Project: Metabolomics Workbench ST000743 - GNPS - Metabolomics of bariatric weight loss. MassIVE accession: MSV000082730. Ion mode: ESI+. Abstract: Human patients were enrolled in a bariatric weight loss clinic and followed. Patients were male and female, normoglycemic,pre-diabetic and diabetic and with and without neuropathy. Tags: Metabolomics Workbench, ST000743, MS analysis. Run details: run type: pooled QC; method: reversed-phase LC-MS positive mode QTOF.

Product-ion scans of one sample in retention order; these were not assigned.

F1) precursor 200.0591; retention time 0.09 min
Dominant, over 70%: 98.9726 | Minor, 10 to 30%: 139.9972,159.0274 | Trace, up to 10%: 54.9861,158.9906

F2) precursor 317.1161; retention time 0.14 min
Dominant, over 70%: 256.9577 | Minor, 10 to 30%: 98.9730 | Trace, up to 10%: 59.0612,196.9488,216.9433,254.9738,257.9656,272.9134,282.2455,298.9845

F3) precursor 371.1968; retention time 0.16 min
Dominant, over 70%: 59.0622,371.1993 | Minor, 10 to 30%: 129.0566,268.9762 | Trace, up to 10%: 111.0428,147.0638,244.9365,259.1891,268.2673,354.3654

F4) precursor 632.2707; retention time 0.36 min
Dominant, over 70%: 615.2459 | Major, 30 to 70%: 299.1381,300.1432,514.2156 | Minor, 10 to 30%: 299.1046,315.1351,513.2121,614.2344 | Trace, up to 10%: 316.1039,598.2202

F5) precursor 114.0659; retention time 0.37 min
Dominant, over 70%: 114.0625 | Trace, up to 10%: 79.0546,86.0684,86.0748,96.9210

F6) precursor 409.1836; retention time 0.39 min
Dominant, over 70%: 409.1849 | Major, 30 to 70%: 310.8475 | Minor, 10 to 30%: 112.8956,114.8927,212.8704 | Trace, up to 10%: 136.9401,212.9718,234.9167,268.8319,308.8499

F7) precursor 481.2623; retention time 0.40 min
Dominant, over 70%: 136.9395,218.9429,300.9464,316.9206 | Minor, 10 to 30%: 234.9166,382.9494,398.9246 | Trace, up to 10%: 202.9686,284.9732,444.9166

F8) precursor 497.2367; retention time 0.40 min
Dominant, over 70%: 136.9396,218.9424,316.9200 | Major, 30 to 70%: 234.9166,300.9467,398.9235,497.2361 | Minor, 10 to 30%: 332.8937 | Trace, up to 10%: 414.8974

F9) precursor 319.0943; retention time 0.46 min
Dominant, over 70%: 136.9399,138.9382 | Major, 30 to 70%: 220.9430,236.9178 | Minor, 10 to 30%: 94.9291,218.9443,274.9078 | Trace, up to 10%: 220.9026,221.0369,234.9138

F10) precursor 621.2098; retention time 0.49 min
Dominant, over 70%: 425.1353,621.2109 | Trace, up to 10%: 283.0509

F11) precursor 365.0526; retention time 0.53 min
Dominant, over 70%: 283.0487 | Major, 30 to 70%: 365.0528 | Minor, 10 to 30%: 267.0799 | Trace, up to 10%: 305.1068

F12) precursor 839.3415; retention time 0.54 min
Dominant, over 70%: 453.1658 | Major, 30 to 70%: 425.1350 | Minor, 10 to 30%: 839.3388

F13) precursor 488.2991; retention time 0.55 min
Dominant, over 70%: 488.2985 | Minor, 10 to 30%: 74.0973,102.1276 | Trace, up to 10%: 119.0841,415.2122,428.0053,453.2776,453.3480,471.3297,471.3560

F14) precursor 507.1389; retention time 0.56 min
Dominant, over 70%: 425.1363 | Minor, 10 to 30%: 507.1407 | Trace, up to 10%: 409.1627

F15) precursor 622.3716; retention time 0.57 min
Dominant, over 70%: 622.3748 | Major, 30 to 70%: 219.1736 | Trace, up to 10%: 337.1098,387.1808,426.1426,437.1978,453.1644

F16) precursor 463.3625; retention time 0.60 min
Dominant, over 70%: 463.3624 | Minor, 10 to 30%: 88.1127 | Trace, up to 10%: 376.2653,409.3089,427.3155,445.3416,446.2939

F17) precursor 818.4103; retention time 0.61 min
Dominant, over 70%: 415.2127 | Major, 30 to 70%: 432.2393,818.4128 | Minor, 10 to 30%: 387.1810,404.2080 | Trace, up to 10%: 119.0854,281.1392

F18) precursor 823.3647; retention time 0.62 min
Dominant, over 70%: 437.1944 | Major, 30 to 70%: 823.3671 | Minor, 10 to 30%: 409.1626 | Trace, up to 10%: 453.1662

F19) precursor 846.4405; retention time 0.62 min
Dominant, over 70%: 415.2113 | Major, 30 to 70%: 432.2382 | Minor, 10 to 30%: 119.0855,846.4441 | Trace, up to 10%: 135.0800,281.1386

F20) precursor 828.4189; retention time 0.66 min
Dominant, over 70%: 414.2163 | Minor, 10 to 30%: 828.4192

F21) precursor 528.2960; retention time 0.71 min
Dominant, over 70%: 415.2121,528.2962 | Major, 30 to 70%: 119.0853,454.1720 | Minor, 10 to 30%: 327.2027,468.1357,493.3796,511.3911 | Trace, up to 10%: 135.0799,475.3775

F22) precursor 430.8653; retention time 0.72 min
Dominant, over 70%: 133.0628,297.1322 | Major, 30 to 70%: 395.3022 | Minor, 10 to 30%: 151.0808,263.1266,279.1227,395.2808,413.3095,414.1888,415.2099

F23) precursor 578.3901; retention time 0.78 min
Dominant, over 70%: 543.3532 | Major, 30 to 70%: 578.3886 | Minor, 10 to 30%: 315.2175,485.3121 | Trace, up to 10%: 229.1428,287.1860,457.2781,561.3684

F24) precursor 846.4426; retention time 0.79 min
Dominant, over 70%: 415.2114 | Minor, 10 to 30%: 432.2384,846.4438 | Trace, up to 10%: 119.0856,281.1379

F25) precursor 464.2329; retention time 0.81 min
Dominant, over 70%: 447.2037 | Minor, 10 to 30%: 353.1875,464.2312 | Trace, up to 10%: 165.0308,391.1453

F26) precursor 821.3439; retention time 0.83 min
Dominant, over 70%: 453.1672 | Major, 30 to 70%: 437.1928 | Minor, 10 to 30%: 407.1400,407.1824

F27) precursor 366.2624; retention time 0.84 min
Dominant, over 70%: 88.1136

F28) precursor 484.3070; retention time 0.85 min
Dominant, over 70%: 484.3052 | Major, 30 to 70%: 88.1128,431.3536,449.3636,467.3716 | Minor, 10 to 30%: 403.3581,413.3417 | Trace, up to 10%: 387.3223,389.3380,395.3327

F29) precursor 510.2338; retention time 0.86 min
Dominant, over 70%: 451.1638,493.2102 | Minor, 10 to 30%: 331.1265,387.1967,395.1007,433.1519,510.2357 | Trace, up to 10%: 377.0936,466.3460,475.3762

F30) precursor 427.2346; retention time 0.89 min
Dominant, over 70%: 427.2340 | Minor, 10 to 30%: 59.0623 | Trace, up to 10%: 119.0838,133.0863,283.1746,363.3355,391.3204,409.3445,410.3113
